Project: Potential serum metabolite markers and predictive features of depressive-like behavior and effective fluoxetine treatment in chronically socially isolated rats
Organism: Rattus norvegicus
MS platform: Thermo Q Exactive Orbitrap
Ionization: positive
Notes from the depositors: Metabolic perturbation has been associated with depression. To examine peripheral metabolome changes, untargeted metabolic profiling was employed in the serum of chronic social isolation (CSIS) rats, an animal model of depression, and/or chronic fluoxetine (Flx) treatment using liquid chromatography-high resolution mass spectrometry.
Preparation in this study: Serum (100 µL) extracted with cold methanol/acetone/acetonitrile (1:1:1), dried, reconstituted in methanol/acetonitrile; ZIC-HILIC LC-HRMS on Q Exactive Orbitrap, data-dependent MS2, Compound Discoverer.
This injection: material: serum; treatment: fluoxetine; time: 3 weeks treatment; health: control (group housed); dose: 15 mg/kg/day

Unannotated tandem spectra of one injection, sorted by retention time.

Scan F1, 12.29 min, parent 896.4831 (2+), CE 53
130.0655 30
132.0812 18
159.0922 21
170.0602 6
171.1124 12
173.1283 8
181.0972 18
199.1071 8
225.1700 6
280.1664 6
287.1512 23
304.1778 5
887.9969 7
896.4897 100

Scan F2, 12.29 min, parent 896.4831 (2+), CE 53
130.0654 49
132.0804 26
142.0648 9
159.0910 31
171.1130 16
173.1282 13
181.0968 27
199.1080 19
280.1663 8
287.1504 32
288.1552 13
298.1766 9
831.9474 14
897.9897 100

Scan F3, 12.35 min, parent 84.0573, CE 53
56.0499 100

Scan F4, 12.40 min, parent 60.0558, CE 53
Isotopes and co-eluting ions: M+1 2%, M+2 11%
60.0561 100
60.0812 12

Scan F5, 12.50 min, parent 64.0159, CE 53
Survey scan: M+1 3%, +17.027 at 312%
51.8377 64
52.1898 60
61.7243 58
64.0186 100

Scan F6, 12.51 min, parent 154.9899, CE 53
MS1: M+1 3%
65.9489 70
95.8898 89
111.0921 100

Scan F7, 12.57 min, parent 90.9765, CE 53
50.5339 34
50.9394 36
53.3166 35
62.0003 30
65.2960 34
65.5392 35
72.3747 35
73.0844 100
77.6708 32

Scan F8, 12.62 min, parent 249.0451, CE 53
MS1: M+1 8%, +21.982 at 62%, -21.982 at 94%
51.9247 30
120.0036 68
204.0250 68
249.0464 100

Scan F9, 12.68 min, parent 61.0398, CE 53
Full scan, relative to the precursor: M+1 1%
57.0470 1
61.0401 100

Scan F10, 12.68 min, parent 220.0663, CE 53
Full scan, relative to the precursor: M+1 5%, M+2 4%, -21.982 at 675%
55.9349 79
87.9765 52
128.0619 74
156.0361 53
157.9222 53
177.0622 68
220.0675 100

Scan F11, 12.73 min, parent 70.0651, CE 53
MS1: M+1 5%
68.0499 1
70.0654 100

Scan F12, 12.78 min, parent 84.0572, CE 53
54.9869 19
56.0500 100
71.0797 20

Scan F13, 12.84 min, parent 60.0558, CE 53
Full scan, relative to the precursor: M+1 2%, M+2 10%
60.0561 100
60.0812 12

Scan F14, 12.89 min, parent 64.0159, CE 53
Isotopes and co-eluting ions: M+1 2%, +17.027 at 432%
58.9351 60
61.3179 81
64.0186 100

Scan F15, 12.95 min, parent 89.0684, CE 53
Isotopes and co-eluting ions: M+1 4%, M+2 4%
56.2512 48
62.7928 44
72.0447 100
78.2135 51

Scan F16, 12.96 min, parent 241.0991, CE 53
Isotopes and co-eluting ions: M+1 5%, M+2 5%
127.0126 100
128.0162 98
147.0514 17
174.0231 19
241.0988 32

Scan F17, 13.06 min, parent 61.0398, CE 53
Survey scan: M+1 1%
52.7105 1
61.0401 100

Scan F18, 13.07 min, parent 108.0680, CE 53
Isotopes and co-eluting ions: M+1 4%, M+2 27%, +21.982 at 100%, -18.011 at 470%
57.3857 84
58.1449 76
58.6106 85
61.3989 81
64.8216 78
68.7770 89
80.5634 98
88.2108 81
95.2520 100

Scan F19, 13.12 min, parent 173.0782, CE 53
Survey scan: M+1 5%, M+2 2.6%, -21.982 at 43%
54.6314 15
73.3652 16
86.0968 100
100.4613 19
173.0787 30

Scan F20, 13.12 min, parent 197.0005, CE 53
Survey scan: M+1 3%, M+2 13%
71.0161 29
72.9373 100
90.9474 45
168.1015 42

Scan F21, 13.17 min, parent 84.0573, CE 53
56.0500 100
67.8941 17

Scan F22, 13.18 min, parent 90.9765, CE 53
53.8163 67
57.0690 67
60.4910 57
73.0846 100
78.0385 64

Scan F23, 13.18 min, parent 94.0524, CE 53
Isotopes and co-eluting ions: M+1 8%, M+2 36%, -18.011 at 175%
51.6022 51
53.0732 53
54.0343 100
54.2912 53
54.3062 62
73.9446 78
83.6741 73

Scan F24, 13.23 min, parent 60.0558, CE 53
60.0561 100
60.0812 11

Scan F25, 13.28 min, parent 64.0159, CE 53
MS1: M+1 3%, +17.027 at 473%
55.4123 76
64.0185 100

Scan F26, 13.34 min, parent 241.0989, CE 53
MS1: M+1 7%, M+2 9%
70.0291 18
95.8996 13
103.9638 14
127.0127 100
128.0161 93
141.0668 19
156.0634 21
223.0910 29
241.0995 36

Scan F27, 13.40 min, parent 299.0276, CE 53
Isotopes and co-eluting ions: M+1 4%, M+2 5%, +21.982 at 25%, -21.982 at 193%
57.7899 70
61.1522 77
75.7391 85
78.3032 74
84.9324 86
93.5897 97
133.2664 83
153.3141 100
190.2232 88

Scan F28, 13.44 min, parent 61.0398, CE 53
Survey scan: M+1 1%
61.0401 100
61.0623 2

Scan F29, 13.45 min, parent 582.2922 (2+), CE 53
84.0810 100
84.2704 7
86.0966 39
88.0397 8
90.6649 5
91.9519 15
129.1025 12
197.4242 6
325.7283 6
364.2773 6
448.4888 7
474.7962 7
582.2928 25

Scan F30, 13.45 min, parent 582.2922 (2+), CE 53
82.9400 8
82.9579 7
84.0446 11
84.0810 100
86.0970 41
117.9440 9
129.1029 9
582.2977 11
1098.4906 12

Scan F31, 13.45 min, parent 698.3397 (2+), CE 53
120.0813 100
124.1609 19
126.1930 19
130.0868 32
178.2876 20
200.3343 22
201.6252 21
274.7300 21
458.5036 25
698.3398 91
826.9297 24
940.5704 23
1260.5037 27
1298.4954 26

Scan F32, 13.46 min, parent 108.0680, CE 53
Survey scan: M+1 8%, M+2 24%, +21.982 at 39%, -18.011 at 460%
50.5067 68
51.4097 70
59.0885 84
60.7763 81
64.2681 100
84.1372 84
88.6448 83
91.0643 90
100.9548 82

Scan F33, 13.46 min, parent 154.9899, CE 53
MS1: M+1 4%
59.7071 68
62.4218 72
82.3902 71
97.6829 100
107.1895 74
139.5355 74
145.7603 84

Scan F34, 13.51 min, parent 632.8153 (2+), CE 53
88.0395 21
112.0762 18
129.1027 33
130.0866 31
146.4708 13
176.2733 9
237.2028 9
272.2057 14
312.0353 11
335.1695 10
339.1526 11
457.1825 13
499.1779 11
632.8208 100

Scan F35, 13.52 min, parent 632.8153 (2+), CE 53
88.0395 22
91.9481 34
91.9533 44
129.1028 69
130.0869 72
153.1029 20
182.1115 20
207.3031 21
451.8067 18
632.8196 100
646.3878 21
976.1671 21
1019.3368 25
1063.4805 24

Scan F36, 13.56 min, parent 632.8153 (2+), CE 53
90.7057 25
97.1018 26
111.8231 28
112.0760 45
129.1026 81
130.0867 100
180.0703 28
226.1203 37
329.8949 32
634.3216 69

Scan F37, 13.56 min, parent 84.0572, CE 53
50.0626 21
56.0499 100
66.9504 22
74.0968 33

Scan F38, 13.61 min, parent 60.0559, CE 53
60.0561 100
60.0812 14

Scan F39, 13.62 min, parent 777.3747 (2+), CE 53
120.0805 60
123.8947 9
199.0733 15
227.9724 12
247.5634 13
310.8349 15
383.4610 17
522.9875 16
694.0615 17
777.3780 100
799.1421 19
841.3225 18
935.6292 19

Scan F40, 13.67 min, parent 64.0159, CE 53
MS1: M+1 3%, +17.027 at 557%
53.8720 92
58.6835 100
64.0186 97

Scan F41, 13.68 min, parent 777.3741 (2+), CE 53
110.0601 11
113.0704 11
120.0812 64
120.0875 10
138.6594 8
175.1196 17
217.0835 12
342.2491 13
594.2936 14
777.3773 100
894.2801 16
981.9146 18

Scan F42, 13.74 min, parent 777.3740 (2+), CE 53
120.0804 100
120.2889 40
148.0141 48
171.0763 44
173.0262 42
188.4539 50
190.6045 54
286.4847 54
358.1494 60
497.1837 66
1028.0248 83

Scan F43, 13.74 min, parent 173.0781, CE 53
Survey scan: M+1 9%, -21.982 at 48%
63.0847 24
86.0966 100
91.9495 26
129.0080 25
132.8576 22
139.1031 24

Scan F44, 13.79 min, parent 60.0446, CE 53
60.0561 100
60.0812 13

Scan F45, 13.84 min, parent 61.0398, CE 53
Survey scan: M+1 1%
59.3909 1
61.0401 100

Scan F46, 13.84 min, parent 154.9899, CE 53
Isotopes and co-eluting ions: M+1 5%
50.4833 50
51.1416 55
56.4144 52
58.4595 57
91.9502 100
98.1272 60

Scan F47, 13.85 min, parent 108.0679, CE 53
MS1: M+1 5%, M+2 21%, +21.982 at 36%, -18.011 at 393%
50.9848 81
73.1456 98
82.8369 100
95.3018 94

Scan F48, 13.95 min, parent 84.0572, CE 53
56.0499 100
59.9735 18

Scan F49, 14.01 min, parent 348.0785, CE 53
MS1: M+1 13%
52.0579 43
58.0054 41
78.9053 53
91.9481 93
91.9535 100
104.1076 47
172.8578 56
258.0523 61

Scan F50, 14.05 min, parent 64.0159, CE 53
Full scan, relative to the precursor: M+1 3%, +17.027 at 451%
56.2412 66
64.0185 100

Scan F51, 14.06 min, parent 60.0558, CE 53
60.0448 15
60.0561 100
60.0812 19

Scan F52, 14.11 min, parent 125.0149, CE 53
84.0448 67
84.0808 45
125.0158 100

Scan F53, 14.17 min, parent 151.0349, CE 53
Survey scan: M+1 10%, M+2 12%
70.7071 85
80.6238 97
80.8283 100
99.5772 96
144.9542 92

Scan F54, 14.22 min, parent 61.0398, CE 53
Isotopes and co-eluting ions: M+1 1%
61.0401 100

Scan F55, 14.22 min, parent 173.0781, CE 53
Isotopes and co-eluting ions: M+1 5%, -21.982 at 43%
64.0060 17
81.0219 21
86.0966 100
101.0358 18
173.0794 21

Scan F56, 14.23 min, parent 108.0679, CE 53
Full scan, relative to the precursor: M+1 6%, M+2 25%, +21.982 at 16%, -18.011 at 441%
57.0782 80
70.6435 84
76.7647 82
78.4326 100
99.9114 77

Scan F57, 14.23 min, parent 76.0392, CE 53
58.0655 100

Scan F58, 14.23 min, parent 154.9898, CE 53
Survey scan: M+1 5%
72.9374 100
113.0592 80
114.0383 82
134.9665 86

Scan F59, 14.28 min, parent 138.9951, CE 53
50.0257 57
80.9511 80
92.1105 100
106.8523 72

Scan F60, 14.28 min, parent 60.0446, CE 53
60.0561 100
60.0812 15
